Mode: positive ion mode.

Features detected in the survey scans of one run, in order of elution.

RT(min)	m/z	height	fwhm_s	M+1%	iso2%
17.20	665.655	4.0e1	6	-	-
17.20	521.464	3.6e1	9	-	-
17.20	368.383	3.3e1	5	-	-
17.20	525.508	3.2e1	11	-	-
17.20	421.326	3.0e1	5	-	-
17.20	611.517	2.6e1	5	-	-
17.21	578.547	9.0e1	9	-	-
17.21	619.581	7.7e1	10	-	-
17.21	564.544	7.5e1	8	-	-
17.21	690.665	6.4e1	8	-	-
17.21	633.598	6.3e1	7	-	-
17.21	631.576	6.3e1	6	-	-
17.21	589.539	5.6e1	4	-	-
17.21	615.542	4.7e1	15	-	-
17.21	549.503	4.1e1	14	-	-
17.21	683.633	2.9e1	4	-	-
17.22	678.669	6.5e1	8	-	-
17.22	666.657	6.0e1	6	-	-
17.22	645.591	5.6e1	13	-	-
17.22	565.533	5.2e1	7	-	-
17.22	524.508	5.0e1	14	-	-
17.22	575.521	4.6e1	12	-	-
17.22	587.520	4.3e1	3	-	-
17.22	555.564	3.0e1	5	-	-
17.22	523.493	2.9e1	4	-	-
17.22	313.233	2.8e1	7	-	-
17.22	494.453	2.7e1	8	-	-
17.22	709.712	2.5e1	3	-	-
17.22	479.410	2.1e1	5	-	-
17.22	543.446	2.1e1	3	-	-
17.23	566.555	8.4e1	10	-	-
17.23	563.510	5.3e1	10	-	-
17.23	628.559	5.0e1	9	-	-
17.23	520.475	3.9e1	8	-	-
17.23	573.487	3.8e1	10	-	-
17.23	355.283	2.8e1	8	-	-
17.23	544.475	2.6e1	6	-	-
17.23	575.399	2.5e1	4	-	-
17.23	659.607	5.2e1	8	-	-
17.23	645.582	5.2e1	5	-	-
17.23	680.656	5.2e1	5	-	-
17.23	586.520	4.4e1	9	-	-
17.23	734.705	3.9e1	14	-	-
17.23	744.688	3.7e1	8	-	-
17.23	527.420	2.7e1	4	-	-
17.23	758.717	2.4e1	8	-	-
17.23	468.377	2.3e1	7	-	-
17.23	464.393	2.1e1	4	-	-
17.23	410.343	1.7e1	5	-	-
17.24	554.551	7.1e1	42	-	-
17.24	582.584	6.9e1	7	-	-
17.24	552.531	6.9e1	7	-	-
17.24	538.524	6.4e1	7	-	-
17.24	658.604	6.0e1	5	-	-
17.24	639.633	4.0e1	6	-	-
17.25	564.535	8.3e1	14	-	-
17.25	621.599	8.1e1	4	-	-
17.25	577.533	5.4e1	11	-	-
17.25	629.554	4.9e1	4	-	-
17.25	443.327	4.5e1	6	-	-
17.25	677.642	4.0e1	7	-	-
17.25	657.587	3.8e1	4	-	-
17.25	525.502	3.3e1	6	-	-
17.25	559.480	3.2e1	9	-	-
17.26	652.653	7.0e1	7	-	-
17.26	692.664	6.9e1	5	-	-
17.26	676.647	6.3e1	5	-	-
17.26	649.622	5.7e1	3	-	-
17.26	642.578	5.4e1	6	-	-
17.26	656.585	4.8e1	5	-	-
17.26	599.516	4.2e1	11	-	-
17.26	522.491	4.2e1	8	-	-
17.26	357.254	3.7e1	6	-	-
17.26	273.163	2.6e1	5	-	-
17.27	622.605	8.8e1	3	-	-
17.27	607.585	6.9e1	6	-	-
17.27	678.657	6.7e1	10	-	-
17.27	561.491	3.8e1	5	-	-
17.27	655.587	3.7e1	5	-	-
17.27	112.085	2.7e1	13	-	-
17.27	380.328	2.3e1	5	-	-
17.27	745.685	2.0e1	4	-	-
17.28	602.547	6.3e1	19	-	-
17.28	579.554	6.0e1	4	-	-
17.28	588.540	5.6e1	3	-	-
17.28	591.537	5.2e1	5	-	-
17.28	521.462	3.0e1	3	-	-
17.28	480.421	2.5e1	6	-	-
17.28	102.093	2.5e1	4	-	-
17.28	533.480	1.9e1	3	-	-
17.28	616.559	7.6e1	25	-	-
17.28	702.672	5.1e1	8	-	-
17.28	585.495	3.7e1	11	-	-
17.28	510.501	3.6e1	3	-	-
17.28	696.660	3.6e1	5	-	-
17.28	707.484	3.0e1	7	-	-
17.28	112.089	2.3e1	6	-	-
17.28	778.733	1.7e1	4	-	-
17.29	635.613	6.9e1	5	-	-
17.29	665.633	5.1e1	3	-	-
17.29	587.506	4.8e1	4	-	-
17.29	573.496	4.8e1	3	-	-
17.29	749.535	4.7e1	4	-	-
17.29	551.518	4.3e1	12	-	-
17.29	484.375	3.1e1	5	-	-
17.29	575.412	2.4e1	4	-	-
17.29	960.567	2.4e1	5	-	-
17.29	766.740	1.8e1	5	-	-
17.30	506.460	2.2e1	3	-	-
17.31	568.570	6.6e1	8	-	-
17.31	642.567	6.0e1	8	-	-
17.31	603.541	5.7e1	11	-	-
17.31	643.567	5.2e1	8	-	-
17.31	609.605	4.9e1	4	-	-
17.31	722.510	4.5e1	7	-	-
17.31	572.497	3.6e1	9	-	-
17.31	758.731	2.9e1	6	-	-
17.31	103.955	2.5e1	3	-	-
17.31	731.712	1.7e1	6	-	-
17.32	634.602	9.0e1	5	-	-
17.32	701.402	7.9e1	6	-	-
17.32	662.633	7.1e1	6	-	-
17.32	630.588	6.2e1	3	-	-
17.32	686.636	4.7e1	13	-	-
17.32	385.288	3.9e1	11	-	-
17.32	1348.883	2.3e1	5	-	-
17.32	769.713	2.2e1	3	-	-
17.33	536.505	5.5e1	7	-	-
17.33	671.595	4.3e1	16	-	-
17.33	702.415	4.1e1	4	-	-
17.33	597.617	3.8e1	6	-	-
17.33	677.672	3.6e1	4	-	-
17.33	719.539	2.2e1	5	-	-
17.33	129.992	2.0e1	4	-	-
17.33	380.335	1.9e1	5	-	-
17.34	602.542	6.5e1	3	-	-
17.34	563.521	5.2e1	6	-	-
17.34	625.627	4.0e1	5	-	-
17.34	445.309	3.8e1	6	-	-
17.34	526.422	3.2e1	4	-	-
17.34	529.433	2.9e1	5	-	-
17.34	528.536	2.6e1	5	-	-
17.34	438.375	2.6e1	6	-	-
17.34	498.497	2.5e1	6	-	-
17.34	845.632	2.5e1	6	-	-
17.34	452.398	2.3e1	6	-	-
17.34	674.629	7.8e1	10	-	-
17.34	401.277	3.7e1	7	-	-
17.34	570.583	2.8e1	4	-	-
17.34	754.492	2.5e1	5	-	-
17.35	595.578	6.8e1	15	-	-
17.35	623.603	5.5e1	4	-	-
17.35	583.593	3.1e1	10	-	-
17.35	746.718	3.0e1	5	-	-
17.35	770.683	2.4e1	4	-	-
17.36	589.532	5.0e1	3	-	-
17.36	399.302	3.8e1	6	-	-
17.36	569.575	3.3e1	6	-	-
17.36	520.465	3.2e1	2	-	-
17.37	649.630	6.2e1	3	-	-
17.37	261.130	2.1e1	4	-	-
17.38	636.619	8.8e1	4	-	-
17.38	552.541	6.8e1	6	-	-
17.38	575.519	5.7e1	7	-	-
17.38	567.556	4.2e1	6	-	-
17.38	549.506	3.9e1	3	-	-
17.38	641.560	3.5e1	4	-	-
17.38	528.418	2.7e1	8	-	-
17.38	768.714	2.5e1	6	-	-
17.38	112.085	2.2e1	2	-	-
17.39	636.630	8.5e1	5	-	-
17.39	593.565	6.8e1	21	-	-
17.39	630.578	6.7e1	9	-	-
17.39	690.663	6.2e1	10	-	-
17.39	672.607	6.0e1	4	-	-
17.39	657.592	5.6e1	6	-	-
17.39	603.549	5.5e1	6	-	-
17.39	413.268	4.0e1	4	-	-
17.39	561.502	4.0e1	3	-	-
17.39	521.480	3.8e1	7	-	-
17.39	726.649	3.5e1	5	-	-
17.39	273.165	2.7e1	16	-	-
17.39	619.431	2.1e1	5	-	-
17.39	380.331	1.8e1	3	-	-
17.39	688.645	6.4e1	5	-	-
17.39	602.549	5.9e1	5	-	-
17.39	629.564	4.9e1	14	-	-
17.39	357.257	4.4e1	10	-	-
17.39	687.625	4.1e1	7	-	-
17.39	489.351	3.5e1	9	-	-
17.39	713.649	2.3e1	4	-	-
17.39	507.448	2.2e1	3	-	-
17.40	566.550	8.0e1	18	-	-
17.40	591.548	6.4e1	8	-	-
17.40	631.579	6.0e1	12	-	-
17.40	659.596	5.4e1	5	-	-
17.40	563.514	5.4e1	4	-	-
17.40	571.480	4.7e1	8	-	-
17.40	510.496	4.0e1	8	-	-
17.40	487.365	3.7e1	4	-	-
